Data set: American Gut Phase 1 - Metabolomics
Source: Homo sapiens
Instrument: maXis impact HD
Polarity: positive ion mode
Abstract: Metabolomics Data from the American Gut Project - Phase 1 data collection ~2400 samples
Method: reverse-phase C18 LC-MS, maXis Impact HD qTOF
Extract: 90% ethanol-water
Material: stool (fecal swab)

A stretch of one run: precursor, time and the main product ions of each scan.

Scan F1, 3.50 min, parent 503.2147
strong (>30%): 170.0596
medium (5-30%): 130.0549 169.0772 171.0624 184.0759 185.0523 273.1231 291.1220 301.1556 302.1571 487.8083 501.2393
weak (<5%): 84.0436 117.0321 124.0739 131.0632 166.0431 178.1177 182.0884 210.0573 216.1471 217.0805 225.1536 257.0565 316.1346 326.0839 328.2249 344.1224 345.1834 347.1172 359.1405 369.1408 376.1537 399.1535 405.0264 500.2563

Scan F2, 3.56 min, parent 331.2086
strong (>30%): 331.2090
medium (5-30%): 85.0647 128.0730 155.0883 156.1109 160.9977 171.1206 207.1293 231.1501 255.1162 258.1195 283.1095 301.1224 314.1322 315.1381 329.2007 329.6710
weak (<5%): 97.0278 105.0673 177.0693 191.1419 198.0349 208.0758 213.0949 223.1307 245.1093 248.0445 259.0215 273.1238 275.0658 277.2126 287.0791 298.1228 301.0835 305.9908 318.1393

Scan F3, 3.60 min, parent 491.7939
strong (>30%): 124.0808 133.0854 137.0559 166.0805 177.1066 178.1215 188.1006 193.0586 210.1151 221.1403 254.1509 273.0578 276.1615 424.2672 429.0799 429.1097 472.7740 483.2795 483.7868 489.2113 491.7954
medium (5-30%): 90.0618 99.0440 168.1091 187.0683 199.0231 232.1252 232.9554 239.0884 258.1000 303.1419 346.0065 367.0074 426.2824 483.7416 484.7551

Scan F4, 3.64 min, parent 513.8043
strong (>30%): 89.0598 133.0843 254.1451 413.2676 505.3019 505.7936
medium (5-30%): 125.1059 130.0698 134.0854 143.0758 144.0742 166.0883 177.1106 183.0938 194.1102 199.1084 210.1133 218.1019 221.1372 232.1019 232.1352 285.0774 288.0559 297.0359 342.1586 350.1826 380.1729 392.7539 456.0260 494.8180 495.1418 498.8844 501.7012 503.3263 512.2510 513.8083

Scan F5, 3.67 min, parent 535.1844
strong (>30%): 184.0757 358.1393 535.1868
medium (5-30%): 89.0590 124.0804 128.0627 133.0856 134.0894 166.0907 183.0949 185.0798 276.1503 333.1216 359.1014 360.1433 406.1350 518.1653 524.8351 525.3257 525.8256 527.3142 528.3188
weak (<5%): 107.0751 129.0671 156.0680 194.0599 226.0493 227.9477 233.0463 298.1632 359.1447 371.0952 382.9964 389.9522 516.2735 516.8168

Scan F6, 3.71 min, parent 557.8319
strong (>30%): 87.0425 89.0579 133.0846 166.0877 177.1102 221.1361 549.3169 549.8206 555.2873 557.8329
medium (5-30%): 112.9514 144.0764 189.1008 210.1234 218.1028 234.1659 240.1194 245.0648 254.1409 258.1489 259.0806 260.0935 265.1635 281.0906 295.6916 386.2111 388.1568 397.2548 427.0765 430.2672 459.2963 531.0706 549.3885 555.1840 555.2371 555.8501

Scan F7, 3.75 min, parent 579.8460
strong (>30%): 89.0592 133.0854 193.0471 210.1140 535.1849 569.3578 571.3297 577.8692
medium (5-30%): 102.0692 124.0792 134.0877 146.0944 175.1105 177.1142 194.0573 199.1349 232.1268 237.0748 243.1479 291.0110 298.1699 337.1705 419.2232 443.2182 450.2389 451.1628 503.3592 553.2151 558.2213 559.1971 563.2740 565.2441 568.8760 571.8384 572.3411 576.1948

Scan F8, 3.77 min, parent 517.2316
strong (>30%): 183.0887 184.0740 517.2272
medium (5-30%): 89.0621 120.0911 130.0588 131.0660 136.9253 147.1192 156.0830 161.1333 178.1208 185.0718 229.0918 243.1293 271.1126 276.1767 277.1316 291.1827 299.0094 303.1390 315.1656 332.0426 337.2948 340.1498 340.2232 357.8526 358.1420 372.1107 408.0370 488.3058 497.2080 498.1754 503.2796 514.0996 515.2889

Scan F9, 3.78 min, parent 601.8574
strong (>30%): 89.0588 133.0868 221.1357 590.8746 593.3416 593.8489 601.8607
medium (5-30%): 80.0532 117.0726 135.1133 177.1134 188.0991 189.1334 199.1246 210.1152 223.1408 235.0313 265.1684 295.6885 309.0561 320.1786 329.1389 341.1104 415.1694 419.2295 495.2139 504.2791 569.8799 582.3500 583.3160 591.8740 594.3651 597.7179 599.2356 599.3732 600.2916

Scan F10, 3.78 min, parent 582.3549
strong (>30%): 89.0584 133.0845 177.1133
medium (5-30%): 81.0702 102.0666 111.0731 124.0802 146.0941 155.0973 159.1001 167.0575 169.0799 190.1158 199.1246 221.1337 230.1536 243.1510 265.1662 276.1530 320.9821 349.1790 419.2192 465.2063 479.1472 532.2194 535.1914 539.1945 540.2341 558.2054 565.9082 570.8336 571.2894 575.3763 579.3521 580.2875 580.3456

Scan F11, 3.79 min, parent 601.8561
strong (>30%): 89.0590 133.0848 177.1118 504.2726 593.3368 601.8588
medium (5-30%): 80.0520 115.0794 144.0784 155.1029 161.0970 166.0921 168.1093 188.1024 232.1313 237.1272 254.1371 261.1492 276.1534 279.0638 297.0927 319.1646 471.8159 485.3788 560.3504 590.8651 591.3804 591.4480 593.8561 594.3499 599.2342 599.3837 599.8845 600.2573 600.2980 600.3260

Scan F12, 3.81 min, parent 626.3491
strong (>30%): 623.0319 624.0314
medium (5-30%): 269.9338 541.0065 615.8662 622.0226 624.3712 626.3513
weak (<5%): 188.0997 221.1367 238.9767 243.9378 267.9439 392.0016 395.9735 416.9771 540.0076 607.2980 615.3527 623.8711 624.3211

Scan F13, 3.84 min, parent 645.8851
strong (>30%): 133.0856 645.8854
medium (5-30%): 89.0579 117.0962 119.0823 130.0639 131.0655 177.1122 190.0157 195.1206 208.1193 208.1445 221.1423 228.0839 230.1540 239.1251 311.1116 319.2426 320.1816 371.1452 529.1116 536.9775 547.8456 593.7236 626.3769 626.8459 634.8987 635.3903 635.4229 635.9041 637.3764 637.8798 643.4106 643.9023 643.9952 644.0544

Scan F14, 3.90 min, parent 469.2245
strong (>30%): 353.2455 451.2154 469.2226
medium (5-30%): 89.0618 111.1167 135.1155 143.1077 144.0793 145.1031 155.0907 156.0958 166.0901 177.1103 188.0983 197.1353 199.1449 215.1414 227.1431 241.1639 289.1911 323.0828 335.2356 354.2493 371.2565 433.1971 452.2144 466.2320
weak (<5%): 99.0460 135.0800 183.1198 261.1048 325.0950 353.2049 391.1589 434.2027 467.5703

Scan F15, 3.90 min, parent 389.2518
strong (>30%): 389.2509
medium (5-30%): 129.0672 130.0683 167.0706 183.0889 184.0740 185.0735 187.1084 229.0967 351.1750
weak (<5%): 86.0912 100.0792 156.8853 161.0970 170.1055 185.0939 185.1163 188.1134 198.1318 207.0938 211.1104 213.1239 230.1042 230.1388 260.1263 274.7635 279.1710 282.9104 288.9333 291.0381 307.1931 317.1049 327.2321 371.1909 371.2817 373.2558

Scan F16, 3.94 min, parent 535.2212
strong (>30%): 183.0903 184.0744 535.2234
medium (5-30%): 170.0594 185.0782 342.1802 349.1203 494.1844
weak (<5%): 141.0984 156.0820 166.0544 167.0812 168.0779 187.1216 211.0815 229.1038 245.1534 247.0776 285.1190 301.1597 341.1865 343.1799 350.1251 351.1091 370.1811 376.1377 379.3650 392.1826 429.2265 475.2843 486.3486 489.2378 493.1808 511.2348 533.2224 533.2960

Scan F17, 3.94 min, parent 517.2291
strong (>30%): 183.0918 184.0753 517.2301
medium (5-30%): 156.0787 168.0793 185.0772 315.1789 342.1805 358.1387 396.3289
weak (<5%): 89.0580 95.0851 102.0549 114.0598 137.8494 143.0678 155.0716 158.0770 158.0962 177.1145 202.1326 218.0241 295.1458 316.1701 317.1134 386.9818 452.2048 461.2853 482.0681 514.2573 514.3122 515.2029 515.2512

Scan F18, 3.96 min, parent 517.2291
strong (>30%): 184.0762 517.2275
medium (5-30%): 156.0773 165.0680 168.0800 170.0579 183.0893 185.0786 211.0855 315.1708 358.1389 472.0352 499.2082 513.9577
weak (<5%): 132.1007 157.1383 166.0696 167.1172 232.1321 243.1498 261.1759 268.7905 274.0964 287.1909 309.1875 326.1528 328.1012 330.0914 359.1480 371.2354 396.3306 397.2966 403.0223 427.2769 460.3192 500.2979

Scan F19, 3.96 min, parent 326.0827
strong (>30%): 291.1149 326.0854
medium (5-30%): 111.0438 123.0275 123.1130 184.0681 194.0508 197.0575 201.9811 209.0663 222.0738 244.0309 249.0825 250.0880 255.0782 284.0338 285.0597 292.1120 309.0557
weak (<5%): 131.0493 158.0950 171.8921 182.0559 183.0513 195.0592 213.0303 239.0717 246.0309 248.0751 259.0619 263.0996 270.0951 273.1609 279.0791 286.0455 311.0663

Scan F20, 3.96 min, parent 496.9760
strong (>30%): 133.0845 177.1157 396.3207 414.3365 415.3363 494.2927
medium (5-30%): 82.0274 87.0189 89.0593 102.0671 111.0725 115.0801 144.0744 146.0938 148.1138 155.0992 162.0630 166.0927 188.0588 190.1170 218.0350 224.1780 241.1576 264.0876 264.9093 289.1384 324.1639 363.1347 375.1593 397.3337 430.1795 480.2456 489.1823 491.2889 495.2418 495.2981

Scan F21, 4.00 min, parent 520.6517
strong (>30%): 89.0584 102.0678 124.0814 133.0845 177.1127 221.1377
medium (5-30%): 80.0539 87.0446 103.0231 107.0669 122.0664 131.0732 134.0885 144.0783 155.0958 158.1067 175.0946 178.1111 199.1240 199.1481 232.1336 235.7966 243.1158 254.1460 276.1538 307.1737 309.1918 327.1268 328.8524 389.2184 494.2767 496.1706 503.3003 517.7576 518.2775 518.9817

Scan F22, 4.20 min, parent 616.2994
strong (>30%): 156.0891 184.0700 212.9159 228.9113 229.9217 243.9440 245.9358 246.9216 247.9355 287.9444 342.1806 393.9744 413.9730 475.9937 477.9818 616.2945
medium (5-30%): 125.9915 143.0863 183.0900 204.9725 208.9196 225.9296 232.9188 250.9106 254.9233 274.9316 286.9440 289.9464 290.9278 292.9166 313.0446 313.1153 351.9525 457.9875 539.9926 558.0129

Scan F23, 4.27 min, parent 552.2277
strong (>30%): 413.2403 511.2026 527.1998
medium (5-30%): 103.0442 109.1013 133.0879 138.0930 177.1102 184.0749 199.1506 229.0969 243.1527 263.1397 268.0365 279.1275 287.1588 331.1720 392.1650 393.2078 396.2228 408.7342 410.1830 410.4098 411.2212 429.2346 431.2447 447.2282 447.2560 493.1935 494.1971 509.1774 512.2014 529.2169 530.6389 534.3776 547.2294

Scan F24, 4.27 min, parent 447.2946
strong (>30%): 447.2921
medium (5-30%): 131.0881 152.0968 162.9253 209.1316 214.0782 215.0883 252.1887 277.1805 321.2124 325.1718 339.0930 343.2350 347.0967 391.2455 392.2269 404.0935 430.1350
weak (<5%): 104.0507 170.0965 224.1498 255.0756 255.2068 275.0531 329.1384 348.0572 373.2540 407.8326 427.2849 428.1401 428.2992 429.3181 431.3255 445.1318 445.2187 445.2798

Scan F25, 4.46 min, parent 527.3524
strong (>30%): 429.3845
medium (5-30%): 115.0689 168.1093 175.1391 185.1302 187.1481 193.0254 193.1703 212.1168 213.1616 223.1718 229.1424 234.1058 244.1219 261.9998 265.1597 274.8779 286.1539 306.6837 311.0300 324.0312 351.3129 389.2100 396.2289 412.3515 413.3593 429.1877 429.4371 430.4034 430.9951 431.3854 442.7762 483.7443 501.7028 512.2287 525.2932

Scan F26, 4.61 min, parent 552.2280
strong (>30%): 395.2260 413.2342 511.2052 529.2137 530.2174
medium (5-30%): 184.0747 217.1217 359.1734 396.2266 397.2108 406.9096 414.2509 416.9077 431.2453 449.2556 493.1942 494.1862 495.2020 512.2110 531.2120 547.2297 548.2166
weak (<5%): 129.0671 165.0896 199.0438 227.1091 257.1352 263.9330 305.1313 321.1873 324.1538 357.2766 415.2288 449.2343 549.2054 550.3645

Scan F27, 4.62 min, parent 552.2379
strong (>30%): 529.2138
medium (5-30%): 184.0685 395.2224 413.2388 414.2426 431.2432 493.1934 511.2043 512.2037 513.2073 530.2164 547.2217
weak (<5%): 154.9334 201.1668 332.1624 415.2501 432.2473 449.2572 451.2774 494.1969 529.1261 531.2100

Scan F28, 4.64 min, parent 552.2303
strong (>30%): 529.2158
medium (5-30%): 395.2235 413.2362 414.2404 431.2428 493.1905 511.2095 512.2010 530.2179 531.2166 532.2155 547.2263 548.2283
weak (<5%): 95.0845 306.1481 367.1927 370.8294 396.2363 415.2595 513.1907 513.2171

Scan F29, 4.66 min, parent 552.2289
strong (>30%): 395.2278 413.2367 529.2159
medium (5-30%): 133.0841 319.1572 396.2244 414.2360 431.2490 493.1902 494.1955 495.2104 511.2047 512.2261 530.2175 531.2264 532.2313 547.2216
weak (<5%): 126.9256 177.1150 191.0608 205.0554 221.1359 228.8219 269.1110 299.1405 305.1482 315.1763 317.1392 357.2788 411.2260 449.2523 450.2727 486.0063 512.1940 525.4373 548.2401

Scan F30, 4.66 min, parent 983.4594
strong (>30%): 397.2724 398.2768 511.2019 529.2125 885.4852
medium (5-30%): 142.9363 259.7102 265.2159 357.2777 395.2310 396.2335 413.2414 414.2415 415.2471 415.2875 435.2923 493.1910 494.1960 495.1952 495.2346 511.1391 512.2099 517.2171 530.2327 547.2313 787.5149 788.5158 871.5159 886.4891 887.4915 888.5148 967.4857 968.5190 983.4668
weak (<5%): 363.2345 527.1906

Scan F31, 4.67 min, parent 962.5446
strong (>30%): 357.2775 392.3188 397.2720 490.2845
medium (5-30%): 229.1981 261.1878 263.2070 301.2141 339.2658 358.2830 375.2908 393.3195 398.2718 529.2162
weak (<5%): 149.1343 189.1629 195.1421 203.1815 243.2181 247.1848 357.1652 368.8077 394.3285 435.2514 473.2255 491.2812 649.2808 705.8251 771.5561 774.8021 775.3282 789.5740 861.3858 866.5224 882.6266 943.5140

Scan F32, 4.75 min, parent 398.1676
strong (>30%): 129.0899 131.0817 133.9650 161.1381 193.0797 195.0624 212.1479 217.1245 234.8472 243.9424 243.9652 247.0061 257.0966 285.0833 302.6727 311.1989 319.1919 349.1996 352.1736 357.0099 369.2916 398.1659
medium (5-30%): 244.1805 250.8936 300.7212 305.0169 353.9517 377.0069

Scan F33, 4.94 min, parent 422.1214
strong (>30%): 319.0908 422.1216
medium (5-30%): 147.1184 169.1012 173.0770 192.0459 205.0838 207.0303 226.2327 230.0442 235.0953 254.1652 261.1056 262.1067 276.0312 297.1171 306.0563 312.8503 316.9461 318.2313 320.1041 321.0927 339.2269 348.0132 364.4169 365.1005 369.2843 374.2205 382.1151 405.2571 407.3304 410.7211 414.2542 416.1201 419.3001
weak (<5%): 143.0842

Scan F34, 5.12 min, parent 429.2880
strong (>30%): 429.2832
medium (5-30%): 87.0343 133.0610 135.0812 171.0153 183.0453 207.0977 209.1311 239.1231 243.2137 281.9464 290.1248 305.2698 311.9306 318.9627 319.2240 333.0555 337.1179 343.1223 365.1339 373.1217 382.0204 383.2060 385.1465 388.2577 391.1476 395.2507 397.0765 398.2284 404.6824 407.6595 412.1991 415.2195 415.2800 419.0775 427.2203

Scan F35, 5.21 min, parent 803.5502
strong (>30%): 413.2665
medium (5-30%): 414.2698
weak (<5%): 392.2847 415.2738 431.2787

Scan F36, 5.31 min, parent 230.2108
strong (>30%): 230.2093
medium (5-30%): 76.0754 93.0670 109.0592 154.1371 182.9637 186.2283 202.2187 203.2239 203.8847 211.1353 212.2028 212.2332 217.9874

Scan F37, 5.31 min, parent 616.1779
strong (>30%): 557.1628 616.1776
medium (5-30%): 148.0058 164.9581 183.9520 185.9468 212.9145 241.9399 243.9375 245.9438 246.9246 248.9161 249.9272 267.9394 274.9331 288.9272 289.9444 291.9330 292.9252 332.8907 351.9627 393.9610 413.9961 415.9803 420.2386 421.6926 445.2577 476.0067 498.1451 499.1514 540.0194 541.8327 553.9099 558.0246 577.3036 614.1704

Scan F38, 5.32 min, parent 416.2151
strong (>30%): 119.0846
medium (5-30%): 91.0516 107.0840 120.0884 133.0643 135.0781 136.0853
weak (<5%): 281.1354 363.3195 414.2710

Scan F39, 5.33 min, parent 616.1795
strong (>30%): 246.9204 557.1642 616.1756
medium (5-30%): 89.0593 139.0957 163.0373 167.9375 183.1100 186.9626 204.1333 212.9197 225.9260 244.9230 247.9332 269.9300 274.9453 285.9476 288.9318 290.9270 311.9533 314.1862 331.9567 390.9501 393.9683 408.2357 411.9753 455.1220 477.9929 497.1497 498.1415 499.1558 540.0102 558.0220 558.1658 614.1186 614.1760

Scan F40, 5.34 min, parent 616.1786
strong (>30%): 557.1562 616.1780
medium (5-30%): 186.9644 212.9157 220.0036 227.9244 243.9355 245.9356 246.9171 247.9342 248.8546 254.9240 267.9376 274.9260 287.9483 289.9421 290.9288 315.1202 331.9568 332.9422 351.9695 393.9758 455.9907 483.1279 497.1453 497.2583 497.4272 498.1498 540.0096 555.1675 558.1823 559.1721 568.0302 613.3471 614.1880 614.3852
